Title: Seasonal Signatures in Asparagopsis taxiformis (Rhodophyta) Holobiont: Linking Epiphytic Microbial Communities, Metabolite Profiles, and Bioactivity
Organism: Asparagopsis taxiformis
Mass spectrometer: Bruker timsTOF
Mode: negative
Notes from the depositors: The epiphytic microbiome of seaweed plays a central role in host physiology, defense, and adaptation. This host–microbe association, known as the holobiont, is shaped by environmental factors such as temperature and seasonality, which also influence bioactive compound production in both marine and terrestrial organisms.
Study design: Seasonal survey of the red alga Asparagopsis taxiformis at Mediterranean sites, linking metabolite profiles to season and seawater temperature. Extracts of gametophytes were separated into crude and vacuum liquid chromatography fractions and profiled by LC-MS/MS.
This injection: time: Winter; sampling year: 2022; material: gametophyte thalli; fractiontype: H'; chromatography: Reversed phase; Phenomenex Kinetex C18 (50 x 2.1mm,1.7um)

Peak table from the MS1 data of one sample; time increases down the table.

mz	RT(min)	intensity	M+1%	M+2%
867.5271	10.97	3.6e5	53	16
881.5426	10.97	2.7e5	57	17
473.3859	10.97	2.0e5	36	12
533.4072	10.97	1.3e5	40	13
857.4982	10.97	4.9e4	54	43
914.5053	10.97	2.6e4	45	18
904.4763	10.97	2.2e4	50	45
821.5232	10.97	2.2e4	53	20
928.5213	10.97	1.3e4	52	-
611.3306	10.97	6.4e3	50	29
884.5046	10.97	4.9e3	55	38
718.3158	11.00	1.3e6	32	6
704.3003	11.00	1.3e6	31	5
312.2917	11.00	2.9e5	21	2
694.2714	11.00	1.8e5	29	36
701.5952	11.00	7.8e4	51	22
715.5564	11.00	7.6e4	46	16
533.3530	11.00	5.2e4	41	18
423.0280	11.00	5.0e4	12	-
239.0782	11.00	2.7e4	16	-
641.5742	11.00	2.3e4	51	20
409.0122	11.00	2.2e4	11	-
551.3636	11.00	2.0e4	46	19
593.3751	11.00	1.9e4	46	24
598.2762	11.00	1.7e4	27	-
116.9287	11.00	1.4e4	-	-
365.1648	11.00	1.4e4	31	15
453.2717	11.00	1.2e4	-	-
172.8433	11.00	1.0e4	-	-
870.4908	11.00	9.2e3	51	-
552.4644	11.00	8.8e3	38	-
705.5813	11.00	7.0e3	40	33
578.2700	11.00	6.6e3	34	-
638.2890	11.00	5.5e3	35	-
174.8412	11.00	5.2e3	-	-
509.3627	11.04	1.2e5	37	44
677.5507	11.04	5.6e4	52	52
380.7148	11.04	3.1e4	-	-
587.3404	11.04	2.4e4	42	52
741.4803	11.04	1.9e4	52	-
653.4603	11.04	1.7e4	46	61
755.4957	11.04	1.5e4	51	-
1029.4003	11.04	9.8e3	-	-
677.4501	11.04	8.3e3	58	33
597.3690	11.04	7.8e3	47	-
1043.4166	11.04	7.1e3	-	-
682.3346	11.04	6.5e3	42	-
821.6475	11.04	5.9e3	70	69
452.0181	11.04	5.4e3	-	-
729.6262	11.04	5.0e3	60	-
817.5110	11.07	3.4e4	-	-
648.3128	11.07	2.4e4	28	-
668.3188	11.07	2.1e4	29	-
662.3285	11.07	1.5e4	42	-
873.4575	11.07	1.1e4	44	-
689.5033	11.07	1.0e4	43	-
871.4591	11.07	9.6e3	54	-
953.4494	11.07	9.4e3	-	-
306.2000	11.07	9.0e3	-	-
443.2433	11.07	8.4e3	33	40
917.4635	11.07	6.5e3	52	-
807.4810	11.07	5.8e3	46	-
311.2964	11.10	1.1e5	-	-
761.5777	11.10	2.8e4	62	22
673.5089	11.10	2.3e4	39	-
783.3914	11.10	4.8e3	-	-
767.4959	11.16	7.4e4	49	16
801.5741	11.16	6.0e4	49	14
781.5115	11.16	5.2e4	49	14
815.5897	11.16	4.1e4	49	14
757.4674	11.16	1.2e4	52	47
919.4575	11.16	7.4e3	-	-
711.5615	11.16	6.5e3	46	-
841.5310	11.16	5.8e3	50	-
337.3121	11.19	3.7e4	26	-
434.3097	11.19	2.7e4	26	-
965.4499	11.19	4.9e3	47	-
791.5438	11.21	1.1e4	56	49
602.4646	11.21	5.4e3	48	-
556.4596	11.21	5.3e3	37	-
592.4357	11.24	6.5e3	42	37
411.3852	11.24	4.9e3	-	-
460.3440	11.32	1.7e4	34	-
711.5613	11.32	6.0e3	-	-
353.3432	11.35	3.6e4	26	5
282.2809	11.37	4.9e4	21	-
672.2739	11.37	1.1e4	31	-
686.3095	11.39	3.1e5	30	5
700.3250	11.39	8.4e4	36	6
676.2801	11.39	1.1e4	30	31
516.2886	11.39	9.1e3	27	-
640.3041	11.39	5.9e3	30	-
695.4289	11.46	5.6e3	46	-
650.5013	11.51	5.2e3	42	-
604.4956	11.53	7.7e3	41	-
640.4718	11.53	7.0e3	45	44
983.5956	11.55	2.0e4	54	21
997.6109	11.59	2.8e4	61	21
937.5899	11.59	9.7e3	54	19
122.9697	11.64	1.1e4	-	-
